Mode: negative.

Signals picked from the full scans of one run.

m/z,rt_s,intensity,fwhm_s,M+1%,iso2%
296.780,624,1.4e1,12,-,-
339.191,624,5.1e0,10,-,-
262.810,625,3.5e1,23,-,-
401.799,626,1.9e1,15,-,-
319.745,626,1.4e1,7,-,-
190.885,627,2.4e1,30,-,-
264.814,627,1.9e1,19,-,-
123.967,627,1.3e1,10,-,-
429.786,629,2.5e1,7,-,-
214.831,629,1.4e1,6,-,-
134.885,629,1.3e1,11,-,-
419.784,629,1.2e1,11,-,-
657.597,629,9.9e0,8,-,-
302.779,630,4.1e1,15,-,-
305.771,630,2.4e1,10,-,-
220.822,630,1.9e1,18,-,-
214.823,630,1.0e1,10,-,-
381.770,631,1.6e1,8,-,-
219.817,631,1.1e1,8,-,-
176.889,631,8.4e0,8,-,-
531.701,632,2.0e1,8,-,-
457.780,632,1.8e1,9,-,-
562.690,632,1.6e1,3,-,-
258.811,632,1.6e1,14,-,-
490.766,633,1.7e1,5,-,-
136.892,633,1.4e1,6,-,-
167.966,633,8.1e0,8,-,-
815.465,633,7.1e0,10,-,-
101.965,634,2.8e1,32,-,-
201.888,634,1.7e1,13,-,-
364.715,634,1.7e1,8,-,-
237.865,634,1.2e1,15,-,-
126.900,634,8.1e0,12,-,-
240.862,635,2.1e1,7,-,-
301.784,635,2.1e1,13,-,-
174.891,635,1.6e1,7,-,-
166.882,635,1.5e1,12,-,-
148.899,636,2.0e1,23,-,-
527.684,636,1.7e1,7,-,-
188.886,636,1.5e1,8,-,-
184.883,636,1.3e1,15,-,-
160.932,636,1.2e1,20,-,-
114.934,636,1.0e1,14,-,-
117.924,637,2.6e1,8,-,-
142.893,637,2.5e1,13,-,-
308.778,637,2.3e1,9,-,-
815.465,637,7.1e0,10,-,-
459.737,637,6.1e0,9,-,-
175.868,638,9.3e0,11,-,-
202.890,639,3.5e1,13,-,-
188.881,639,1.4e1,8,-,-
430.791,640,1.6e1,12,-,-
488.784,640,1.1e1,5,-,-
129.930,640,9.1e0,15,-,-
567.693,640,8.1e0,11,-,-
625.643,640,8.1e0,10,-,-
490.783,642,2.3e1,8,-,-
339.794,642,6.1e0,7,-,-
270.855,643,3.2e1,11,-,-
174.894,643,1.7e1,7,-,-
118.922,643,1.5e1,26,-,-
639.614,643,8.1e0,10,-,-
307.773,644,2.2e1,9,-,-
342.849,644,1.9e1,6,-,-
250.935,644,1.2e1,10,-,-
324.746,644,1.1e1,23,-,-
246.935,644,1.0e1,7,-,-
412.750,644,8.1e0,11,-,-
102.932,645,3.4e1,41,-,-
304.780,645,3.3e1,8,-,-
344.852,645,2.7e1,15,-,-
306.777,645,2.4e1,14,-,-
418.784,645,2.1e1,11,-,-
243.850,645,1.5e1,16,-,-
248.933,645,1.3e1,10,-,-
199.845,645,7.1e0,7,-,-
300.789,646,2.3e1,9,-,-
244.856,646,2.1e1,14,-,-
242.854,646,2.1e1,9,-,-
401.799,646,1.9e1,18,-,-
102.964,646,1.6e1,29,-,-
309.766,646,1.1e1,8,-,-
266.805,646,8.1e0,6,-,-
272.853,646,7.2e0,7,-,-
232.808,646,7.1e0,7,-,-
182.929,646,6.1e0,6,-,-
260.810,647,1.8e1,8,-,-
527.721,647,1.1e1,11,-,-
420.784,647,1.0e1,9,-,-
202.886,648,3.8e1,5,-,-
140.895,648,2.3e1,20,-,-
137.005,648,2.3e1,45,-,-
190.881,648,2.1e1,9,-,-
482.704,648,1.5e1,9,-,-
265.142,648,1.1e1,14,-,-
326.816,648,8.1e0,7,-,-
302.776,649,2.9e1,19,-,-
220.824,649,2.2e1,8,-,-
188.884,649,2.2e1,10,-,-
262.811,650,2.6e1,14,-,-
176.855,650,2.2e1,9,-,-
136.884,650,1.5e1,10,-,-
184.887,650,1.4e1,12,-,-
189.880,650,1.1e1,20,-,-
192.922,650,9.6e0,10,-,-
784.508,650,9.1e0,6,-,-
174.859,651,3.9e1,39,-,-
204.885,651,1.4e1,13,-,-
166.887,651,1.2e1,16,-,-
126.903,651,1.1e1,12,-,-
219.823,651,1.1e1,9,-,-
429.790,652,3.2e1,21,-,-
180.936,652,9.1e0,8,-,-
137.003,653,2.1e1,70,-,-
531.708,653,1.9e1,7,-,-
527.699,653,1.4e1,14,-,-
250.855,653,1.3e1,13,-,-
160.929,653,9.1e0,17,-,-
248.929,653,9.1e0,10,-,-
218.828,654,1.9e1,9,-,-
529.696,654,1.7e1,18,-,-
496.724,654,1.6e1,13,-,-
271.861,654,1.3e1,9,-,-
344.852,655,2.5e1,9,-,-
307.777,655,2.1e1,18,-,-
490.755,655,1.5e1,10,-,-
146.926,655,1.5e1,9,-,-
198.889,655,1.4e1,10,-,-
204.880,655,1.3e1,7,-,-
129.928,655,8.1e0,8,-,-
304.780,656,3.3e1,13,-,-
220.828,656,1.5e1,7,-,-
112.982,656,1.1e1,16,-,-
257.826,656,8.1e0,9,-,-
308.773,657,2.1e1,8,-,-
322.746,657,1.9e1,9,-,-
429.796,658,3.7e1,14,-,-
321.746,658,1.2e1,6,-,-
262.815,659,3.0e1,18,-,-
314.753,659,1.5e1,13,-,-
246.851,660,2.1e1,5,-,-
163.884,660,9.3e0,5,-,-
316.865,661,1.3e1,5,-,-
224.819,661,8.7e0,18,-,-
367.738,661,7.5e0,6,-,-
142.889,662,2.4e1,48,-,-
176.850,662,2.3e1,10,-,-
259.814,662,1.5e1,31,-,-
236.865,662,1.0e1,8,-,-
244.849,663,2.8e1,11,-,-
305.776,664,2.2e1,7,-,-
188.880,664,1.4e1,11,-,-
319.748,664,1.3e1,7,-,-
118.925,664,1.3e1,22,-,-
114.932,664,8.9e0,9,-,-
174.859,665,3.2e1,11,-,-
303.783,665,2.1e1,6,-,-
218.825,665,1.8e1,6,-,-
239.869,665,1.1e1,8,-,-
364.721,665,1.0e1,10,-,-
243.810,665,6.5e0,5,-,-
759.535,665,6.1e0,12,-,-
310.775,666,2.0e1,8,-,-
248.851,667,1.5e1,5,-,-
564.687,668,1.6e1,17,-,-
184.889,668,1.2e1,12,-,-
271.856,668,1.0e1,7,-,-
596.688,668,8.8e0,9,-,-
655.655,668,6.1e0,7,-,-
220.824,669,1.8e1,11,-,-
204.883,669,1.7e1,14,-,-
136.889,669,1.2e1,7,-,-
316.858,670,1.6e1,10,-,-
236.861,670,1.3e1,8,-,-
362.720,670,1.2e1,15,-,-
533.696,670,1.1e1,8,-,-
217.871,670,8.2e0,6,-,-
190.883,671,2.2e1,34,-,-
492.706,671,2.2e1,13,-,-
318.748,671,1.7e1,7,-,-
416.769,671,1.4e1,12,-,-
199.845,671,1.0e1,6,-,-
488.767,672,1.3e1,9,-,-
104.927,672,1.2e1,9,-,-
459.773,672,1.0e1,7,-,-
114.927,672,7.1e0,8,-,-
143.895,673,2.5e1,66,-,-
344.854,673,2.2e1,7,-,-
101.963,673,2.0e1,31,-,-
176.853,673,2.0e1,13,-,-
484.711,673,1.5e1,7,-,-
219.817,673,1.0e1,7,-,-
240.857,674,2.6e1,12,-,-
198.886,674,8.7e0,5,-,-
302.782,675,2.2e1,6,-,-
494.719,675,1.4e1,7,-,-
301.777,675,1.4e1,9,-,-
264.809,675,1.2e1,9,-,-
214.822,675,9.1e0,7,-,-
429.789,676,2.9e1,11,-,-
